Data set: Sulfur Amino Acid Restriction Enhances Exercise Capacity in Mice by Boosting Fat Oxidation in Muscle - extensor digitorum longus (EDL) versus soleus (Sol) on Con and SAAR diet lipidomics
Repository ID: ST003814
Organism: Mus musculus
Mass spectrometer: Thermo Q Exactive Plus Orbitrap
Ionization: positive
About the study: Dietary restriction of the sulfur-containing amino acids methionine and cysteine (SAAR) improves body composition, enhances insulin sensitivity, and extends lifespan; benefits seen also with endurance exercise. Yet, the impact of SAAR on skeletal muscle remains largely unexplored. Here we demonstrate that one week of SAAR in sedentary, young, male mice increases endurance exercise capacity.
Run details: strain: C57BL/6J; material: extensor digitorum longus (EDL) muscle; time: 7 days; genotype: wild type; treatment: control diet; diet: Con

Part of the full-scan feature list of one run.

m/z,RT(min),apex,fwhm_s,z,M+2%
766.571,14.32,4.9e6,10,1,12
742.574,14.32,3.7e6,10,1,-
760.586,14.39,5.7e8,12,1,12
782.565,14.41,1.7e7,15,1,-
816.588,14.48,2.8e6,11,1,-
792.588,14.50,1.2e7,12,1,11
778.536,14.50,6.6e6,10,1,14
519.440,14.50,3.6e6,11,1,7
822.600,14.50,3.0e6,11,1,12
536.467,14.50,1.5e6,8,1,-
816.553,14.50,1.5e6,12,1,-
748.528,14.52,1.4e8,11,1,12
745.622,14.52,3.9e6,10,1,12
580.602,14.52,1.9e6,8,1,8
818.605,14.52,1.7e6,11,1,17
418.367,14.55,3.6e7,8,1,4
770.508,14.55,4.5e6,11,1,12
531.407,14.55,3.0e6,12,1,6
440.349,14.55,2.3e6,8,1,-
660.307,14.57,6.3e7,8,1,4
677.334,14.57,2.0e7,8,1,5
682.289,14.57,1.9e7,8,1,4
391.283,14.57,7.5e6,12,1,3
338.341,14.57,6.8e6,12,1,3
720.365,14.57,2.8e6,8,1,5
641.302,14.57,2.1e6,11,1,-
687.630,14.57,2.0e6,17,-,-
724.527,14.59,9.7e6,10,1,11
794.604,14.59,2.8e6,10,1,17
700.527,14.59,2.8e6,10,1,11
723.600,14.59,2.6e6,14,1,10
718.537,14.64,6.8e6,11,1,10
748.583,14.64,2.6e6,18,1,11
856.580,14.66,1.4e7,10,1,13
834.600,14.69,3.7e8,10,1,-
774.543,14.69,3.0e7,11,1,13
837.607,14.69,1.0e7,11,1,2
718.573,14.69,5.0e6,11,1,-
786.600,14.71,1.4e8,17,1,14
810.600,14.76,1.2e8,13,1,15
